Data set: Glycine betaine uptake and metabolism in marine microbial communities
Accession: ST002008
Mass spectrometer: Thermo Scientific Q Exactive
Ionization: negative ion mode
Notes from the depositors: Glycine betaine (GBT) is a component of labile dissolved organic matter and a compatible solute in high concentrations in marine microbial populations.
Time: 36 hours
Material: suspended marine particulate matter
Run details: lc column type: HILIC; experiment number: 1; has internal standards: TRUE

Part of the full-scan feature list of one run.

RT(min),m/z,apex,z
11.53,97.040,1.2e5,-
11.53,129.055,1.2e5,-
11.54,127.050,1.7e5,-
11.54,61.037,1.7e5,-
11.54,167.043,1.7e5,-
11.54,80.916,1.2e5,-
11.56,60.957,3.3e5,-
11.56,118.050,1.5e5,-
11.56,96.008,7.4e4,-
11.57,60.870,7.6e5,-
11.59,61.027,2.7e5,-
11.59,164.035,9.8e4,-
11.60,287.125,3.9e5,-
11.60,339.904,2.3e5,-
11.60,173.046,1.6e5,-
11.62,145.051,7.5e5,-
11.62,118.040,4.7e5,-
11.62,131.035,4.7e5,-
11.62,130.040,4.3e5,-
11.62,121.051,4.2e5,-
11.62,148.051,4.1e5,-
11.62,256.096,3.7e5,-
11.62,161.045,2.7e5,-
11.62,162.067,2.5e5,-
11.62,122.035,1.9e5,-
11.62,128.034,1.5e5,-
11.62,121.040,1.5e5,-
11.62,137.035,1.2e5,-
11.62,100.039,1.0e5,-
11.62,125.899,9.9e4,-
11.63,324.110,3.4e5,-
11.65,210.059,1.9e5,-
11.65,152.995,1.1e5,-
11.66,197.022,3.4e5,-
11.66,61.005,3.2e5,-
11.66,101.035,1.2e5,-
11.68,199.170,1.2e5,-
11.69,107.024,1.3e5,-
11.69,246.930,1.2e5,-
11.69,135.944,1.1e5,-
11.72,267.072,1.4e5,-
11.74,228.000,1.7e5,-
11.75,105.935,1.3e5,-
11.77,82.029,5.4e5,-
11.77,68.013,5.3e5,-
11.77,136.051,4.9e5,-
11.77,92.024,4.8e5,-
11.77,134.035,4.5e5,-
11.77,163.062,4.3e5,-
11.77,150.066,3.9e5,-
11.77,122.035,3.2e5,-
11.77,97.040,2.5e5,-
11.78,145.051,7.9e5,-
11.78,171.067,3.6e5,-
11.78,186.078,3.6e5,-
11.78,157.051,3.5e5,-
11.78,173.046,1.6e5,-
11.78,149.046,1.6e5,-
11.78,194.905,1.0e5,-
11.80,147.067,1.8e5,-
11.80,171.138,1.3e5,-
11.80,129.091,1.1e5,-
11.83,346.056,3.3e5,-
11.83,88.039,9.1e4,-
11.85,60.870,7.8e5,-
11.86,389.126,1.7e5,-
11.86,116.933,1.1e5,-
11.89,416.145,5.3e5,-
11.89,352.146,4.6e5,-
11.89,341.109,3.3e5,-
11.91,60.978,3.0e5,-
11.91,339.025,1.3e5,-
11.91,355.154,1.2e5,-
11.92,671.212,4.5e5,-
11.92,61.037,1.8e5,-
11.92,61.010,1.4e5,-
11.94,168.027,3.6e5,-
11.94,105.935,1.1e5,-
11.95,61.002,6.5e5,-
11.95,102.055,6.4e5,-
11.95,500.203,2.4e5,-
11.95,339.037,2.0e5,-
11.97,272.055,1.3e5,-
11.98,61.005,2.3e5,-
12.00,131.034,4.0e5,-
12.00,161.045,3.5e5,-
12.00,186.025,3.4e5,-
12.00,61.004,2.4e5,-
12.01,213.074,1.4e5,-
12.03,194.996,3.7e5,-
12.03,227.995,2.2e5,-
12.03,87.019,1.8e5,-
12.03,560.876,8.6e4,-
12.05,226.018,1.4e5,-
12.05,100.039,9.9e4,-
12.06,101.035,1.2e5,-
12.08,121.051,5.1e5,-
12.08,61.027,3.0e5,-
12.08,157.051,2.1e5,-
12.09,65.013,2.7e5,-
